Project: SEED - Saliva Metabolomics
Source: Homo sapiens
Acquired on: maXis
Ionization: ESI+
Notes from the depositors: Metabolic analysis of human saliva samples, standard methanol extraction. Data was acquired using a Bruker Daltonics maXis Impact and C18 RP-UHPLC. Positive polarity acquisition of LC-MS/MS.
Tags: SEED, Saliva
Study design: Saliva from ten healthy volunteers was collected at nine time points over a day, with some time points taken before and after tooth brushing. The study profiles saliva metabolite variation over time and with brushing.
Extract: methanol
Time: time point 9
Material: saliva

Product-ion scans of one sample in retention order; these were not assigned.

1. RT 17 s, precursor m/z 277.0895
M/Z  Abund
262.128  1000
277.090  411
244.118  353
112.076  257
142.086  251
110.071  228
130.086  201
84.081  198
101.060  189
226.107  181
196.096  172
208.097  135
100.076  118
97.029  96

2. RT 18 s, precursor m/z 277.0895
M/Z  Abund
262.128  1000
110.071  564
244.118  422
112.076  397
142.086  357
196.097  314
84.081  308
277.090  226
101.060  225
130.086  225
120.081  184
226.107  172
100.075  150
136.075  140

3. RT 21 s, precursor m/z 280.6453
M/Z  Abund
110.071  1000
120.081  930
84.081  189
103.054  148
194.092  121
176.082  113
239.115  103
130.086  89
121.084  89
129.102  88
93.045  86
111.074  64
267.110  59
212.119  57

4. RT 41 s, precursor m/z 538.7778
M/Z  Abund
155.081  1000
127.086  993
244.129  424
226.119  418
461.740  260
70.065  200
129.102  199
340.162  158
283.140  155
252.135  142
462.242  137
147.077  128
126.055  117
156.084  105

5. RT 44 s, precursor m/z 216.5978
M/Z  Abund
110.071  1000
120.081  782
103.054  445
93.044  139
83.061  125
84.045  77
121.084  62
111.074  51
175.097  48
86.096  43
104.058  41

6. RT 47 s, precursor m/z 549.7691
M/Z  Abund
155.081  1000
127.087  758
549.769  507
244.129  316
398.205  225
70.065  183
147.077  171
472.734  141
473.235  113
252.133  112
128.090  105
156.084  98
301.152  76
126.055  61

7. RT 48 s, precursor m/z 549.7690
M/Z  Abund
127.087  1000
155.081  914
549.769  412
244.129  353
398.203  248
147.076  193
70.065  168
472.731  163
252.135  133
473.228  120
301.150  99
424.208  95
128.090  92
156.085  68

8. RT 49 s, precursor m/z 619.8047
M/Z  Abund
155.082  1000
540.007  978
127.086  844
477.989  385
558.019  260
244.129  254
455.989  197
393.966  196
592.787  185
252.134  177
475.995  174
470.226  174
515.752  157
70.065  154

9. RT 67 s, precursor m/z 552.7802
M/Z  Abund
155.081  1000
127.086  888
475.742  284
476.245  184
244.129  183
70.066  164
252.134  155
226.119  76
128.089  74
427.219  69
156.084  66
198.124  66
552.779  58
398.204  56

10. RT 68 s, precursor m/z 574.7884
M/Z  Abund
155.081  1000
127.087  743
244.129  439
226.119  302
497.751  251
252.135  193
129.102  166
70.065  161
498.253  147
574.782  117
355.163  115
147.076  108
449.223  105
156.085  90

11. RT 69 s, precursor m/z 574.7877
M/Z  Abund
155.081  1000
127.086  925
244.129  464
226.118  320
497.751  297
147.076  158
498.253  143
129.102  132
252.135  129
70.065  120
156.085  109
449.225  82
355.162  82
128.090  82

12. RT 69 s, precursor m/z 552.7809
M/Z  Abund
155.082  1000
127.087  831
475.744  289
244.130  179
476.246  163
252.134  137
427.217  131
70.066  130
226.119  96
156.084  89
128.089  79
323.171  52
427.717  52
506.750  49

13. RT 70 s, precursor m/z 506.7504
M/Z  Abund
506.749  1000
127.086  328
442.721  311
155.081  240
443.222  126
498.237  96
484.240  90
70.065  66
385.191  62
244.129  58
498.738  55
394.196  50
147.077  41
484.743  40

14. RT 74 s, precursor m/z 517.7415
M/Z  Abund
517.740  1000
509.229  312
514.732  305
372.162  237
515.233  231
155.083  161
509.730  159
127.086  136
372.661  132
515.735  107
266.110  107
506.221  95
393.170  81
254.161  74

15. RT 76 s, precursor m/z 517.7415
M/Z  Abund
517.740  1000
372.160  402
514.731  320
515.234  272
509.228  245
509.730  187
127.087  142
155.083  137
70.066  117
506.218  114
515.735  112
372.665  98
506.720  88
453.716  82

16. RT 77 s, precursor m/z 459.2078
M/Z  Abund
127.086  1000
155.081  468
70.065  378
244.130  235
147.076  192
405.184  150
128.089  107
156.083  86
430.694  84
226.118  67
410.163  64
382.171  63
395.165  63
269.160  62

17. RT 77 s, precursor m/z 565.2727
M/Z  Abund
563.773  1000
155.082  592
514.731  585
515.233  352
127.086  347
499.740  306
244.129  289
372.162  282
517.738  218
541.261  177
555.257  154
515.734  139
518.240  137
70.064  136

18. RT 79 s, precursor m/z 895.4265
M/Z  Abund
895.425  1000
652.303  210
565.273  102
244.129  99
155.081  79
380.195  79
653.308  76
741.350  62
635.284  61
634.294  54
331.160  45
548.248  40
566.276  36
252.134  35

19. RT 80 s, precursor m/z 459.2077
M/Z  Abund
127.087  1000
155.081  453
244.129  287
70.065  285
147.077  117
405.186  114
382.171  77
128.089  76
331.161  62
227.102  59
395.162  59
130.049  58
226.119  56
353.141  56

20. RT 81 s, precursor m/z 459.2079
M/Z  Abund
127.086  1000
155.081  474
70.065  383
244.129  250
405.187  141
147.075  114
128.089  100
430.697  77
226.118  75
410.164  74
382.171  73
395.165  70
353.143  67
227.102  66

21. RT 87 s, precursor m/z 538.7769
M/Z  Abund
155.082  1000
127.086  687
244.128  458
226.120  322
129.101  184
461.740  135
126.054  135
462.243  121
283.138  109
147.077  105
252.134  98
195.114  98
198.124  88
340.164  86

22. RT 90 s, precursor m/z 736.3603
M/Z  Abund
736.359  1000
110.071  176
727.848  144
197.103  141
663.326  124
663.826  114
257.124  114
599.297  107
214.130  103
585.297  94
728.346  93
258.109  93
607.808  92
496.260  83

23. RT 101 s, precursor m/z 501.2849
M/Z  Abund
244.129  1000
501.285  846
341.182  486
195.112  320
254.161  311
157.108  304
147.076  298
70.065  296
112.086  261
237.134  213
126.054  202
492.773  180
167.118  147
98.060  143

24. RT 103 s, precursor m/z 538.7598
M/Z  Abund
244.128  1000
155.081  499
147.076  393
127.087  355
226.118  137
227.102  129
245.132  126
70.065  116
252.134  110
130.049  107
323.169  86
195.111  66
156.085  58
283.140  55

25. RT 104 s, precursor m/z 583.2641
M/Z  Abund
244.128  1000
155.081  396
127.086  348
147.076  310
245.131  182
226.118  130
70.066  121
324.115  120
227.102  108
130.051  82
195.073  80
508.250  76
380.190  74
269.162  66

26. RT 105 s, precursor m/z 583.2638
M/Z  Abund
244.129  1000
127.087  402
147.076  365
155.081  335
226.117  156
324.119  143
245.130  133
130.050  128
227.101  101
252.134  90
508.251  83
70.064  82
269.162  74
354.174  73

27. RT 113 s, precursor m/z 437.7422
M/Z  Abund
127.087  1000
155.081  991
244.129  787
380.227  613
283.176  601
129.102  563
186.123  312
126.054  287
70.065  280
147.076  165
381.232  156
195.112  147
252.132  137
98.060  130

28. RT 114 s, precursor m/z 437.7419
M/Z  Abund
127.086  1000
155.081  764
244.129  736
283.176  593
380.228  536
129.102  410
186.123  351
70.065  253
126.054  227
147.076  182
381.232  141
195.112  136
252.134  114
98.059  107

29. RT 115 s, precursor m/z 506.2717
M/Z  Abund
244.129  1000
127.086  610
155.081  496
341.181  288
70.065  200
245.131  183
283.177  169
235.120  161
129.102  154
147.077  152
342.184  131
195.112  124
156.084  112
186.123  100

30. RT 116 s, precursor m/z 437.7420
M/Z  Abund
127.086  1000
155.081  811
244.129  704
283.176  562
380.228  539
129.102  429
186.123  348
70.065  315
126.055  228
147.076  214
195.112  156
381.231  133
252.134  106
98.060  105

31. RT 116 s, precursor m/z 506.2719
M/Z  Abund
244.128  1000
127.086  694
155.081  648
341.181  368
147.076  282
283.176  238
245.133  230
129.101  210
70.065  196
235.117  176
186.123  142
342.184  141
226.119  140
110.070  132

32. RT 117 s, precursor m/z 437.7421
M/Z  Abund
127.086  1000
155.081  823
244.129  703
283.176  572
380.229  501
129.102  449
186.123  375
70.065  339
126.054  214
147.076  188
98.060  132
195.112  128
381.232  127
252.135  120

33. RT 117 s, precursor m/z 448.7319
M/Z  Abund
127.086  1000
155.081  756
388.195  275
70.066  258
244.128  234
420.221  185
147.076  180
252.135  126
128.090  120
195.113  113
371.696  93
389.186  88
156.081  86
448.733  86

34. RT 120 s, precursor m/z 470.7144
M/Z  Abund
470.714  1000
416.183  127
155.081  98
244.128  94
468.208  86
127.084  85
70.065  81
467.705  77
147.077  71
456.722  62
459.177  58
288.091  56
440.231  53
129.100  52

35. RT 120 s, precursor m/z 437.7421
M/Z  Abund
127.086  1000
155.081  775
244.129  694
283.176  536
380.228  498
129.102  454
186.123  336
70.065  334
126.055  203
147.076  188
98.060  135
195.112  124
381.232  116
252.134  107

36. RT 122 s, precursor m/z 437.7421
M/Z  Abund
127.086  1000
155.081  790
244.129  696
283.176  550
380.229  480
129.102  465
186.123  360
70.065  342
126.055  200
147.076  195
98.060  128
195.113  125
381.232  112
252.134  110

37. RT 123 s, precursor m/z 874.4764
M/Z  Abund
874.476  1000
477.282  180
720.401  137
631.355  119
380.229  118
155.081  110
252.133  107
623.349  99
349.187  91
721.406  53
632.356  44
283.177  34
478.281  32
127.085  26

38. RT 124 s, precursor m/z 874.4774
M/Z  Abund
874.476  1000
477.281  164
380.229  140
720.401  126
631.356  123
155.081  108
623.349  92
252.134  86
349.186  70
632.357  64
721.403  53
127.087  47
283.178  41
478.284  41

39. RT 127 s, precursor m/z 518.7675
M/Z  Abund
155.081  1000
127.086  952
244.130  285
252.134  284
70.065  196
195.113  122
126.055  111
156.085  106
380.228  91
467.712  91
283.175  81
167.115  79
488.250  78
245.133  75

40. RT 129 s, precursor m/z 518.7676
M/Z  Abund
155.081  1000
127.086  883
244.128  415
252.133  235
70.065  176
195.111  118
156.084  100
126.055  98
391.198  97
380.228  96
147.077  93
361.184  79
488.251  76
373.187  71

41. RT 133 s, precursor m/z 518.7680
M/Z  Abund
127.086  1000
155.081  987
244.129  332
70.065  212
244.164  188
252.134  169
126.055  129
156.084  129
380.228  112
129.102  107
391.198  105
195.112  102
488.248  89
361.186  81

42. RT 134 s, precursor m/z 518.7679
M/Z  Abund
155.081  1000
127.086  832
244.129  403
70.065  175
252.133  159
126.055  144
391.198  110
195.112  103
147.076  101
128.088  92
283.173  92
380.230  85
361.183  77
156.083  69

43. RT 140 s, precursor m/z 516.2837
M/Z  Abund
127.086  1000
155.081  778
245.112  533
70.065  318
244.128  275
283.176  220
516.284  190
129.101  125
252.134  100
186.124  97
254.159  96
110.071  95
351.214  93
306.191  93

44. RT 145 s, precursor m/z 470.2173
M/Z  Abund
127.086  1000
155.081  780
70.065  510
126.055  475
420.221  351
98.060  334
371.696  332
244.128  247
167.117  221
195.112  210
323.168  208
388.195  151
252.133  145
110.071  133

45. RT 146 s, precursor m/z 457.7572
M/Z  Abund
244.129  1000
126.054  695
380.229  675
283.176  660
98.060  561
70.065  486
129.102  463
195.112  374
186.123  342
312.178  316
167.117  291
147.076  289
360.704  218
381.231  162

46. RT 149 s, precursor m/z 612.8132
M/Z  Abund
127.086  1000
612.812  795
155.081  793
466.276  459
213.123  386
584.302  173
254.161  166
70.065  162
535.776  141
226.118  125
584.803  119
467.279  118
269.160  111
252.133  104

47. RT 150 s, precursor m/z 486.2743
M/Z  Abund
155.083  1000
127.088  972
380.233  619
244.132  555
283.180  511
129.103  302
126.056  300
70.066  282
186.126  236
195.115  216
98.061  179
252.137  172
477.287  153
381.237  151

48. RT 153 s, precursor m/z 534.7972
M/Z  Abund
155.082  1000
127.087  747
380.231  490
244.130  379
283.178  320
126.055  279
195.113  247
252.135  228
70.066  198
477.284  181
129.102  156
526.300  154
98.060  144
167.118  128

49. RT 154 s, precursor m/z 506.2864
M/Z  Abund
244.130  1000
126.055  887
380.231  834
195.113  617
283.178  590
98.061  560
167.119  412
360.707  382
312.181  367
409.234  320
70.066  312
129.103  307
477.284  292
147.077  288

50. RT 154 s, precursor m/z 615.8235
M/Z  Abund
155.082  1000
127.087  565
252.135  319
244.130  222
195.114  189
126.055  175
349.188  148
70.066  115
167.119  92
511.770  87
538.787  87
156.085  77
380.230  77
414.718  74

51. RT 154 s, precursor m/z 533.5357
M/Z  Abund
155.082  1000
127.087  756
380.231  501
244.130  375
283.178  309
126.055  274
195.113  243
252.135  225
477.284  188
70.066  175
526.300  156
129.103  143
98.061  126
167.118  123

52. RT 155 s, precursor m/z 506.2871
M/Z  Abund
244.130  1000
126.055  813
380.231  777
195.114  605
283.178  539
98.061  477
167.119  382
360.708  364
312.181  342
409.234  333
70.066  316
129.103  301
147.077  278
477.284  276

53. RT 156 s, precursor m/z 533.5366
M/Z  Abund
155.082  1000
127.087  763
380.231  510
244.131  383
283.178  324
126.056  274
195.114  252
252.135  226
477.285  193
70.066  179
526.301  155
129.103  151
167.119  135
98.061  130

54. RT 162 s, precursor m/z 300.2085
M/Z  Abund
89.062  1000
133.089  619
177.117  146
283.182  83
161.069  45
195.126  40

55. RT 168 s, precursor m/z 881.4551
M/Z  Abund
881.453  1000
696.373  581
863.443  278
476.255  230
697.376  218
266.116  208
363.170  193
864.441  185
448.259  165
335.174  152
283.142  134
533.276  129
389.181  127
599.321  113

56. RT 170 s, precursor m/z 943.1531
M/Z  Abund
943.154  1000
244.131  407
266.117  358
487.270  188
363.170  147
335.175  127
157.099  119
487.770  88
155.083  87
185.094  87
70.066  85
927.466  84
226.121  83
380.232  80

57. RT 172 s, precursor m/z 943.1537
M/Z  Abund
244.132  1000
943.155  853
266.118  397
157.098  232
283.144  225
380.234  224
226.120  224
155.084  223
487.271  197
363.172  179
335.176  165
70.066  152
252.138  144
126.056  142

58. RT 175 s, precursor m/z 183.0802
M/Z  Abund
145.019  1000
100.993  973
163.029  776
119.004  448
139.053  289
181.041  242
161.066  241
126.045  214
137.014  176
117.041  171
98.976  154
113.037  153
124.993  146
143.003  117

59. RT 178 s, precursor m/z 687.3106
M/Z  Abund
136.078  1000
249.164  776
277.160  472
279.103  266
248.092  243
411.158  218
251.107  163
133.063  161
250.167  128
137.081  85
231.066  85
278.162  82
687.308  80
86.098  62

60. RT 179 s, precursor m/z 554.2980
M/Z  Abund
393.216  1000
554.297  456
213.127  218
394.220  163
434.240  80
268.145  45
505.770  41
70.067  41

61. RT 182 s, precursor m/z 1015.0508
M/Z  Abund
1015.051  1000
155.083  294
791.450  201
548.326  167
244.133  159
937.511  137
252.138  132
938.012  127
127.088  123
792.453  76
938.514  76
451.272  74
349.191  71
549.330  53

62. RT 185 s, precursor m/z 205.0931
M/Z  Abund
145.019  1000
189.046  795
163.030  776
100.993  631
139.053  448
126.045  252
161.066  249
181.039  234
119.003  201
117.040  183
143.003  135
183.079  133
124.993  116
148.059  112

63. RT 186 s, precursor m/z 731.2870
M/Z  Abund
548.237  1000
661.321  675
433.208  479
304.165  452
175.121  408
682.297  368
682.800  341
428.146  337
199.074  249
556.205  244
549.238  238
400.151  210
662.324  209
731.287  182

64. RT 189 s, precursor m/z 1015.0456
M/Z  Abund
1015.044  1000
155.083  368
791.446  231
548.324  217
252.136  188
127.088  165
937.507  154
244.130  138
938.007  138
792.448  103
451.269  84
349.189  75
938.507  70
694.393  61

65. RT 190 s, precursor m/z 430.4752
M/Z  Abund
133.086  1000
177.113  474
89.060  400
415.255  179
134.090  91
221.138  65
129.103  61
120.081  57
371.228  46

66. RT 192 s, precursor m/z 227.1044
M/Z  Abund
145.017  1000
189.044  770
163.028  745
100.991  664
207.055  648
161.065  568
139.052  368
183.078  270
119.002  258
205.092  253
181.038  219
126.044  162
227.105  133
124.991  96

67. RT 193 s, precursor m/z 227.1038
M/Z  Abund
145.017  1000
163.028  660
189.044  655
207.054  565
100.991  485
161.064  435
139.051  305
183.078  213
181.038  202
119.002  201
205.091  168
126.043  130
227.104  122
143.002  96

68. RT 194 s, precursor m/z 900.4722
M/Z  Abund
731.394  1000
898.903  761
898.399  714
731.897  711
185.164  643
732.394  381
213.159  376
548.230  283
341.180  279
155.081  229
792.321  228
514.252  206
244.129  193
438.233  179

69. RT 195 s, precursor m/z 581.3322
M/Z  Abund
279.138  1000
261.167  374
327.218  361
309.694  354
310.195  177
280.141  175
214.133  157
70.066  147
358.221  123
247.169  120
197.106  107
213.141  94
299.223  90
195.115  88

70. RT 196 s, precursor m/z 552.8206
M/Z  Abund
279.138  1000
184.129  636
270.197  377
281.182  199
280.141  179
233.159  150
70.066  142
195.115  121
529.320  112
170.131  105
367.249  103
242.201  97
136.077  96
329.711  83

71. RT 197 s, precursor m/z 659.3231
M/Z  Abund
202.088  1000
365.156  442
136.080  366
249.167  138
320.134  112
185.061  91
203.091  90
174.092  89
366.160  87
157.065  73
337.161  64
277.163  60
295.174  55
169.102  54

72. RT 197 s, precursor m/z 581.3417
M/Z  Abund
279.142  1000
261.171  376
309.699  362
327.224  314
280.145  178
310.200  173
214.136  156
70.067  151
213.145  135
247.173  120
358.227  111
197.110  109
424.280  84
195.118  84

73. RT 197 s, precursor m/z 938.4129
M/Z  Abund
185.170  1000
548.246  575
938.411  561
213.166  487
433.218  277
808.410  241
661.334  237
304.170  206
175.124  156
549.250  149
86.099  140
832.335  136
889.925  134
889.420  128

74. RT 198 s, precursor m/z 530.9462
M/Z  Abund
133.090  1000
497.242  924
89.063  881
110.074  580
187.078  500
177.118  485
129.105  391
120.084  323
249.126  298
141.069  294
466.257  280
258.114  235
159.081  227
175.123  217

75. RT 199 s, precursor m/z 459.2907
M/Z  Abund
89.062  1000
133.089  884
177.116  194
134.093  74
87.046  71
90.065  57

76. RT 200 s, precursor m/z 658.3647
M/Z  Abund
279.135  1000
386.729  434
338.202  377
435.256  214
387.230  209
280.138  170
338.704  156
368.206  149
544.279  128
324.204  118
435.757  117
481.291  111
330.187  109
70.066  97

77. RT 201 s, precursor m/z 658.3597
M/Z  Abund
279.133  1000
386.726  428
338.200  365
387.228  191
435.252  189
280.137  175
368.204  154
338.701  145
324.203  139
544.276  132
330.184  114
481.285  109
70.065  105
435.753  102

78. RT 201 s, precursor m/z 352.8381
M/Z  Abund
110.071  1000
120.080  340
225.098  188
70.065  167
197.102  129
152.082  124
310.154  109
112.087  106
277.140  95
111.074  65
83.061  53
324.151  50
301.150  48
179.092  46

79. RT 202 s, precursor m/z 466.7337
M/Z  Abund
136.075  1000
165.054  431
182.081  411
193.096  234
197.102  207
86.096  174
120.081  131
137.078  127
327.213  119
239.102  102
119.049  100
123.043  98
344.172  67
112.086  65

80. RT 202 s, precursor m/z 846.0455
M/Z  Abund
458.235  1000
730.383  782
555.239  685
426.197  477
563.813  461
381.177  448
670.265  446
365.696  436
86.097  414
813.388  392
643.351  323
607.328  319
244.091  313
843.466  311

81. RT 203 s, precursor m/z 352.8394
M/Z  Abund
110.071  1000
120.081  352
225.098  215
70.065  165
112.087  121
197.104  105
152.082  92
277.140  86
111.074  65
179.092  65
310.156  59
93.044  57
83.061  57
208.072  56

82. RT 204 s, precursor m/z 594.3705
M/Z  Abund
525.289  1000
526.292  198
133.086  156
89.060  87
177.112  71
527.293  49

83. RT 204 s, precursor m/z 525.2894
M/Z  Abund
525.290  1000
525.594  20
525.677  13

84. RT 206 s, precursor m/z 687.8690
M/Z  Abund
687.868  1000
480.283  162
229.155  106
631.327  72
383.230  54
268.142  53
618.312  49
631.827  48
481.285  46
496.758  43
434.234  39
252.135  33
70.066  29
286.177  28

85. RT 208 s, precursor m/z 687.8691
M/Z  Abund
687.868  1000
480.283  158
229.155  122
631.326  70
383.230  55
618.313  50
481.286  50
631.829  48
496.759  44
268.142  41
434.234  37
252.135  34
497.259  29
70.066  29

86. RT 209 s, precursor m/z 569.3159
M/Z  Abund
569.317  1000
133.086  6

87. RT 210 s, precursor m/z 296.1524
M/Z  Abund
233.069  1000
145.018  835
110.072  815
189.044  812
207.055  750
277.096  731
163.028  615
251.081  450
100.990  430
161.066  416
234.073  400
190.048  364
208.060  314
252.087  270

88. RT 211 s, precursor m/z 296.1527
M/Z  Abund
110.072  1000
120.081  396
103.054  185
152.080  133
70.066  130
207.088  102
225.098  94
258.100  94
189.047  92
275.125  90
163.027  83
93.044  82
124.067  73
167.086  71

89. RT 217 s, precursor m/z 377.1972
M/Z  Abund
377.197  1000
374.690  615
349.184  611
361.184  562
89.060  356
317.158  341
305.157  301
375.193  252
374.187  241
352.675  236
261.132  230
110.071  198
133.086  180
145.018  164

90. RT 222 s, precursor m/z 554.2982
M/Z  Abund
389.219  1000
279.134  932
195.113  740
376.187  593
120.081  567
219.149  486
292.166  467
181.116  466
473.240  288
390.222  255
126.055  241
70.065  239
486.271  221
244.140  210

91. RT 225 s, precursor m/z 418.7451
M/Z  Abund
133.087  1000
89.060  735
393.211  580
349.185  550
305.154  450
361.182  426
405.209  384
177.109  289
317.153  269
120.081  254
261.131  198
233.070  197
110.071  164
101.060  164
